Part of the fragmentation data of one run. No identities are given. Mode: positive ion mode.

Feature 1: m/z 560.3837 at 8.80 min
#m/z, 相対強度 (%)
560.3826, 100
558.3729, 11
557.4097, 3
502.3766, 2
501.3629, 10
500.3629, 18
499.3603, 2
498.3548, 4
456.3279, 4
455.3337, 5
448.2634, 7
415.2937, 2
414.2995, 3
413.2827, 17
389.2437, 4
388.2421, 8
367.2433, 3
337.2369, 5
336.1440, 4
325.1970, 3
306.1713, 2
305.1654, 5
296.1839, 6
295.1820, 24
276.1230, 2
254.1325, 3
247.1370, 2
237.1163, 3
236.1243, 5
234.1026, 2
223.1266, 3
207.0936, 2
206.1132, 2
193.1169, 6
178.0941, 2
177.0838, 14

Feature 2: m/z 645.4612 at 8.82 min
#m/z, 相対強度 (%)
645.4631, 100
643.4458, 30
642.4315, 5
620.3879, 3
601.8564, 3
587.4007, 2
586.4045, 11
585.4489, 3
539.2385, 2
538.2471, 2
534.2986, 4
526.3931, 3
519.3527, 2
490.7610, 4
490.2810, 2
479.3333, 6
477.3001, 8
474.2688, 6
414.2592, 3
412.3501, 2
389.2219, 5
375.2502, 4
349.1935, 3
333.1974, 6
319.2205, 3
307.1871, 2
302.1357, 4
301.1946, 2
281.1503, 3
280.1465, 3
278.1229, 2
275.1013, 2
260.1278, 5
253.0213, 2
241.2273, 2
153.0398, 3

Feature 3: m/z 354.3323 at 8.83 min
#m/z, 相対強度 (%)
354.3326, 100
338.3283, 14
313.3177, 12
312.3143, 6
309.2800, 12
275.1648, 9
261.0952, 6
249.2633, 14
240.9205, 15
218.9457, 7

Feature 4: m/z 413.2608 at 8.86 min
#m/z, 相対強度 (%)
413.2581, 100
411.4703, 1
411.3203, 4
409.9072, 1
398.3104, 1
393.2883, 1
372.3122, 1
371.3903, 1
369.1088, 1
351.2893, 1
349.2254, 1
345.8267, 1
342.1026, 1
320.1586, 1
319.1557, 2
303.1487, 1
302.1411, 6
301.8855, 1
301.1358, 22
288.7255, 1
262.9009, 1
252.1702, 1
247.1342, 1
215.1048, 2
214.9833, 1
190.0217, 1
189.0212, 1

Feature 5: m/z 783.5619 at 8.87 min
#m/z, 相対強度 (%)
415.2676, 2
414.2630, 14
413.2592, 55
395.2990, 3
394.2942, 20
393.2911, 100
301.1342, 4

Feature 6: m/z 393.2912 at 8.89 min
#m/z, 相対強度 (%)
393.2879, 100
391.2854, 25
391.1004, 3
390.2853, 2
389.1401, 2
329.0363, 4
323.9452, 7
318.1657, 5
289.2456, 5
282.1667, 6
281.1641, 7
281.0755, 3
244.1170, 2
217.7682, 2
150.0387, 5
149.8626, 2
149.0182, 32

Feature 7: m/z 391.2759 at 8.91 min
#m/z, 相対強度 (%)
391.2745, 100
389.2690, 5
388.3860, 4
387.3816, 3
349.2254, 3
345.2698, 3
333.1540, 2
304.8565, 3
281.1717, 4
279.7092, 1
279.1562, 24
277.8784, 1
262.1779, 3
247.1843, 4
149.0187, 5

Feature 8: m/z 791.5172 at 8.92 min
#m/z, 相対強度 (%)
791.5187, 100
789.5000, 35
788.5576, 2
787.8836, 1
787.5228, 2
774.8292, 1
725.7875, 1
688.4048, 1
680.4539, 1
613.4792, 1
577.4929, 1
576.4976, 1
535.2758, 6
528.2814, 1
521.3063, 2
509.2572, 2
499.2545, 1
498.3064, 3
497.2988, 15
495.2822, 2
487.2928, 1
422.2335, 1
391.2687, 2
338.2580, 1
321.1746, 1
318.2133, 2
317.1974, 4
313.2716, 2
313.1569, 1
295.0530, 1
278.1123, 1
259.2034, 1
239.2315, 2
203.0497, 2
198.9744, 1
184.0616, 1

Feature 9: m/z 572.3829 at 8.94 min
#m/z, 相対強度 (%)
572.3835, 100
570.4211, 1
569.4088, 1
514.3626, 1
513.3640, 4
512.3647, 7
462.2722, 1
461.2586, 3
460.2595, 11
402.2439, 1
401.2444, 2
400.2392, 6
399.2388, 1
349.1420, 1
348.1381, 2
317.1672, 2
288.1151, 3
270.1043, 1
266.1364, 7
249.1257, 2
248.1237, 9
230.1093, 1
220.1303, 1
203.1072, 1
202.1196, 3
175.1085, 1

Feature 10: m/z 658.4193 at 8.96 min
#m/z, 相対強度 (%)
658.4243, 100
656.4478, 7
655.4611, 12
655.2637, 6
637.4610, 4
615.4377, 6
599.4091, 9
598.3923, 13
592.1840, 5
538.3691, 5
487.2707, 5
486.2711, 20
449.9184, 4
426.2487, 5
413.2602, 4
404.2382, 5
402.2257, 4
383.1026, 4
378.1281, 4
376.2834, 4
373.7157, 4
361.1185, 4
347.1546, 6
342.1852, 5
331.2086, 6
314.1270, 4
310.1621, 6
305.2350, 5
293.1547, 4
292.1473, 13
290.1681, 4
274.1413, 14
246.1493, 11
238.2269, 4
228.1285, 7
215.1609, 4

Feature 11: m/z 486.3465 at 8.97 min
#m/z, 相対強度 (%)
486.3467, 100
484.3286, 1
484.2840, 1
483.7887, 1
483.5892, 1
483.3626, 1
483.2615, 1
482.3666, 1
479.2635, 1
473.4063, 1
472.1450, 1
465.3823, 1
459.3238, 1
449.3372, 1
442.3069, 1
439.2866, 1
427.3575, 1
416.4247, 1
405.0047, 1
376.3575, 1
376.2283, 2
375.2276, 4
375.0633, 1
374.2221, 26
373.1614, 1
364.3844, 1
361.8578, 1
353.2036, 1
315.2049, 1
307.1425, 1
305.1237, 1
301.0951, 1
262.1013, 3
244.1012, 1
229.1355, 1
186.0010, 1

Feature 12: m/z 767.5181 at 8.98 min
#m/z, 相対強度 (%)
767.5172, 100
765.5051, 12
764.4931, 2
763.4753, 1
705.0548, 1
674.7509, 1
613.4214, 1
593.5078, 1
587.4659, 1
576.4993, 1
575.4909, 1
573.4805, 1
572.6165, 1
512.2814, 2
511.2825, 8
499.3241, 1
498.3026, 4
497.3023, 11
486.3509, 1
477.3117, 1
476.3234, 1
464.2690, 1
427.2957, 1
413.2609, 1
389.2442, 1
350.2176, 1
349.2350, 1
314.2767, 1
313.2710, 2
308.1916, 1
305.1388, 1
257.2366, 1
244.0817, 1
243.0851, 1
194.9923, 1
170.1567, 1

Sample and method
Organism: Cyanobacteria
Instrument: microTOF LC
Preparation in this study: Crude extracts and 75% and 100% MeOH fractions after C8 chromatography; analysed by LC-MS on a microTOF LC instrument.
Material: culture extract
Setting: freshwater
Method: microTOF LC
Title: Freshwater Cyanobacteria Crudes and Fractions University of Hawaii at Manoa
